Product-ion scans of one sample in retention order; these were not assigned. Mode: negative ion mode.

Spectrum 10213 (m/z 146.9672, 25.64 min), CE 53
61.988 100%; 72.928 3%; 79.988 3%; 87.926 7%; 89.025 4%; 102.950 4%

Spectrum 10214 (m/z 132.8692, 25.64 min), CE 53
67.816 13%; 80.411 12%; 103.098 15%; 118.168 13%; 132.869 100%

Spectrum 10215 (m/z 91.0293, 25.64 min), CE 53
66.203 32%; 73.171 33%; 73.862 35%; 91.030 100%

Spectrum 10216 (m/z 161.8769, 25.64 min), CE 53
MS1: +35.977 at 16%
64.047 87%; 77.872 100%; 91.872 98%; 102.051 89%; 119.853 93%; 126.011 97%; 142.920 97%; 144.055 100%; 148.164 96%; 151.102 100%

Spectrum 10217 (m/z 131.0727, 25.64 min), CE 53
50.300 50%; 51.156 63%; 78.633 61%; 85.067 100%; 91.974 73%; 111.276 67%; 131.073 81%

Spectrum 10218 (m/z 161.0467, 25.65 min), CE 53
57.196 78%; 59.273 84%; 59.792 82%; 93.192 91%; 103.549 100%; 113.465 94%; 135.797 89%

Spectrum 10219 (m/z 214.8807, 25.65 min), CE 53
56.782 73%; 74.222 84%; 75.478 78%; 76.500 81%; 82.482 95%; 108.331 85%; 205.258 100%

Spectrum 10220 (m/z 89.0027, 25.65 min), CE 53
71.014 100%; 72.993 20%; 87.009 96%

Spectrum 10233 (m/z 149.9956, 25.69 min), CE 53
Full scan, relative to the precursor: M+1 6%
74.040 54%; 78.884 67%; 89.964 68%; 91.122 59%; 106.006 55%; 112.072 63%; 149.996 100%

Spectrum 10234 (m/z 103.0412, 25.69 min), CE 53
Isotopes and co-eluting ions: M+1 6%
57.034 41%; 59.014 42%; 60.055 28%; 103.041 100%

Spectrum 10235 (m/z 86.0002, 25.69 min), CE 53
69.945 17%; 78.411 18%; 86.000 100%

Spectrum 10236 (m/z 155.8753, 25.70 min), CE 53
51.609 15%; 57.976 100%; 71.234 20%; 118.033 18%; 125.546 17%; 138.063 19%

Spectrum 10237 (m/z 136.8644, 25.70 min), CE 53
75.030 36%; 88.001 37%; 93.035 69%; 126.012 35%; 136.864 100%

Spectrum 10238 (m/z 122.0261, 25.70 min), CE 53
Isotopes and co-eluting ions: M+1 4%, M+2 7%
51.964 42%; 61.988 54%; 94.031 100%; 122.026 95%

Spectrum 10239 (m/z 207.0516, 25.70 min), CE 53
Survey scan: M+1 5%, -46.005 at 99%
50.920 90%; 54.008 92%; 55.306 85%; 56.620 97%; 62.773 100%; 83.935 97%

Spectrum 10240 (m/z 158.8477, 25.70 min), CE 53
62.894 73%; 76.106 89%; 78.031 84%; 156.800 100%

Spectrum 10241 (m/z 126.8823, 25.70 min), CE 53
51.060 60%; 52.119 58%; 54.586 59%; 74.021 73%; 74.600 63%; 82.946 100%; 95.840 83%; 102.327 76%; 113.554 89%

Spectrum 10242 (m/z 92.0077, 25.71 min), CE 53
52.518 63%; 62.752 84%; 72.598 76%; 75.160 100%; 88.286 82%

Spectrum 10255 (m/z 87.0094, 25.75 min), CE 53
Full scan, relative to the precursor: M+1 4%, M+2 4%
52.822 44%; 53.167 38%; 75.343 37%; 87.009 100%

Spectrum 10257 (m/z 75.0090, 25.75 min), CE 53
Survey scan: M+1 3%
50.466 13%; 55.930 12%; 64.185 13%; 75.009 100%

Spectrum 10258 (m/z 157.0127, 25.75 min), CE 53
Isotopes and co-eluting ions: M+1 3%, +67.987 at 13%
51.118 19%; 59.942 20%; 63.268 22%; 73.271 20%; 89.025 100%; 138.453 23%

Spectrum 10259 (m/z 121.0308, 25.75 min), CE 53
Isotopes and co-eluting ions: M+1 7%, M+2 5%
81.005 22%; 85.043 23%; 91.976 24%; 93.959 23%; 98.962 23%; 121.031 100%

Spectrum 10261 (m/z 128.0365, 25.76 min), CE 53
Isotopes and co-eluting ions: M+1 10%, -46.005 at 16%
54.471 80%; 57.217 85%; 70.551 94%; 87.810 79%; 93.845 87%; 113.161 87%; 128.037 100%

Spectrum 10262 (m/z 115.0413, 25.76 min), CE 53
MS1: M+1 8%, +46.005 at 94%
54.578 86%; 72.596 100%

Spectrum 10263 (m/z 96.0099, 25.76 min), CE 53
50.628 51%; 53.907 47%; 68.014 100%; 86.598 55%

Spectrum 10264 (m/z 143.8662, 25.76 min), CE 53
50.914 79%; 52.757 76%; 56.519 70%; 60.101 77%; 60.161 86%; 61.526 70%; 62.696 67%; 91.975 100%

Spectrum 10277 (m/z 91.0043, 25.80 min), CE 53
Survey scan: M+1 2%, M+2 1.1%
55.930 84%; 56.101 84%; 61.125 100%; 68.759 100%; 68.950 89%; 78.348 98%; 79.828 85%

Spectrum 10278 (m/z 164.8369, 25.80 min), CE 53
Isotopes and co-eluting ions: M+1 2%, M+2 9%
56.754 24%; 77.618 29%; 78.483 27%; 81.677 28%; 89.382 25%; 89.388 26%; 127.935 29%; 146.636 30%; 157.853 31%; 164.838 100%

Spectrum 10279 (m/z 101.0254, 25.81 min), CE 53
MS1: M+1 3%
51.004 75%; 52.601 74%; 54.294 79%; 58.159 89%; 60.167 100%; 68.470 78%

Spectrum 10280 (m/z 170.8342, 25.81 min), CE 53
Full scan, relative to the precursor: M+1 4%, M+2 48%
74.137 49%; 74.549 59%; 136.342 74%; 157.425 57%; 170.834 100%

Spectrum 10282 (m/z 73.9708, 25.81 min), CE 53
51.885 90%; 70.602 100%

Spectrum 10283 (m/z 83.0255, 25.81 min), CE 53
51.718 33%; 53.304 38%; 56.619 27%; 57.025 29%; 57.498 30%; 58.272 27%; 59.714 32%; 75.780 38%; 83.025 100%

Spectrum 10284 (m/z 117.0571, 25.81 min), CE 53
52.958 31%; 73.029 33%; 97.969 29%; 99.927 100%

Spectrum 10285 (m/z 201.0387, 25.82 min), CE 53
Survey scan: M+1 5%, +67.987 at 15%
51.528 28%; 56.978 29%; 89.025 100%; 114.746 35%; 134.964 33%

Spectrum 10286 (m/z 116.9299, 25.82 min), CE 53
62.045 25%; 73.030 28%; 99.927 100%; 116.930 69%

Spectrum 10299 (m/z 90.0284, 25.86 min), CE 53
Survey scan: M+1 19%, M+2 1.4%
65.319 5%; 84.873 6%; 90.028 100%

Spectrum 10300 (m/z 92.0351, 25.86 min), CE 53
64.912 9%; 66.873 9%; 70.736 9%; 73.266 9%; 80.053 10%; 92.035 100%

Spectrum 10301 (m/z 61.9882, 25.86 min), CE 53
61.988 100%

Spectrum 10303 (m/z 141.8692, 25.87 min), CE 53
51.306 84%; 51.690 85%; 57.824 100%; 63.773 99%; 65.441 92%

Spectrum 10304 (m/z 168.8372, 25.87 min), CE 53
55.485 94%; 91.375 100%; 102.597 91%

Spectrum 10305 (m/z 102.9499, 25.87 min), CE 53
50.771 54%; 65.755 50%; 68.556 56%; 73.030 100%; 81.080 60%; 83.676 67%

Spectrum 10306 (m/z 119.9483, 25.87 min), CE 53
61.988 100%; 66.126 14%; 72.259 15%

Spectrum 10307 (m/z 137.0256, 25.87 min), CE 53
50.443 23%; 51.256 27%; 61.440 27%; 85.326 26%; 85.896 29%; 93.035 100%; 103.170 25%; 132.520 27%

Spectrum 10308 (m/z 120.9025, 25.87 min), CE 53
53.544 87%; 59.332 93%; 63.124 87%; 73.530 96%; 80.750 93%; 81.486 100%; 87.913 100%; 106.557 100%

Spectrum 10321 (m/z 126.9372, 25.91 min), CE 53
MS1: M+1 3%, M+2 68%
57.915 69%; 77.587 68%; 82.947 100%; 88.975 78%; 98.772 73%; 111.307 74%; 113.628 70%

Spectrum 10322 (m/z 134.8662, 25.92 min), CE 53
59.019 9%; 65.041 8%; 67.933 10%; 103.890 9%; 134.867 100%

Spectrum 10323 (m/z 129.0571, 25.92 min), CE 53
63.958 73%; 75.491 74%; 84.533 76%; 84.944 100%; 91.973 78%; 101.190 99%

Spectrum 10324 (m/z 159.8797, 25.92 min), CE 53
52.870 53%; 54.532 56%; 57.975 78%; 68.738 66%; 69.341 53%; 91.974 100%; 118.255 61%; 128.724 76%; 138.811 64%; 159.880 70%

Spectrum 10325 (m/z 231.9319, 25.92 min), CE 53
53.478 68%; 91.976 100%; 100.467 80%; 101.506 85%; 104.783 82%; 110.372 77%; 122.933 92%; 132.793 82%; 217.801 87%; 228.598 83%

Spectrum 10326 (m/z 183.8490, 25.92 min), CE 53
53.902 71%; 57.976 100%; 63.470 75%; 66.641 66%; 67.558 70%; 85.346 68%; 152.422 78%

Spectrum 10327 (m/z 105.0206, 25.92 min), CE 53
52.065 64%; 55.011 68%; 56.976 75%; 58.993 81%; 61.019 75%; 77.030 100%

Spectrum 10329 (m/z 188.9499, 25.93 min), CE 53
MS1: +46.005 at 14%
63.915 74%; 69.788 61%; 71.813 62%; 73.123 62%; 75.166 62%; 80.295 73%; 123.630 67%; 138.343 83%; 144.960 100%; 174.732 70%

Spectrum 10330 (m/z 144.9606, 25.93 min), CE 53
52.106 73%; 63.097 74%; 71.485 73%; 99.732 77%; 107.646 93%; 110.872 97%; 116.892 97%; 125.555 83%; 127.368 100%; 130.595 83%

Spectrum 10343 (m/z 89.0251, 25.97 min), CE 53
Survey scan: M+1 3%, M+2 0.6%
71.014 3%; 87.009 2%; 89.025 100%

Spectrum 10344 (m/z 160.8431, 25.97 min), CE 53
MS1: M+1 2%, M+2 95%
50.247 6%; 59.248 6%; 67.065 6%; 69.758 6%; 89.752 6%; 160.843 100%

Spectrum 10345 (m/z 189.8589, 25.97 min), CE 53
61.988 70%; 143.866 100%; 156.982 20%; 161.877 59%

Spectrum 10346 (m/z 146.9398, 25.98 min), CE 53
61.988 100%; 77.073 4%; 81.923 4%; 89.025 5%

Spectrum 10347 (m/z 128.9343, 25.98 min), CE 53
55.063 85%; 55.525 82%; 56.348 75%; 57.836 78%; 67.295 93%; 68.946 87%; 102.958 100%

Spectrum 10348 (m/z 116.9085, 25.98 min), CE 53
56.026 29%; 71.051 41%; 73.030 48%; 91.975 32%; 93.884 36%; 99.927 100%; 100.905 38%

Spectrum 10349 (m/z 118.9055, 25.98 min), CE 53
55.187 62%; 62.626 100%; 101.977 82%; 102.272 81%

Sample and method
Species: Rattus norvegicus
MS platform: Thermo Q Exactive Orbitrap
Run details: material: serum; time: 3 weeks treatment; health: control (group housed); treatment: fluoxetine; dose: 15 mg/kg/day; group: Control
Study: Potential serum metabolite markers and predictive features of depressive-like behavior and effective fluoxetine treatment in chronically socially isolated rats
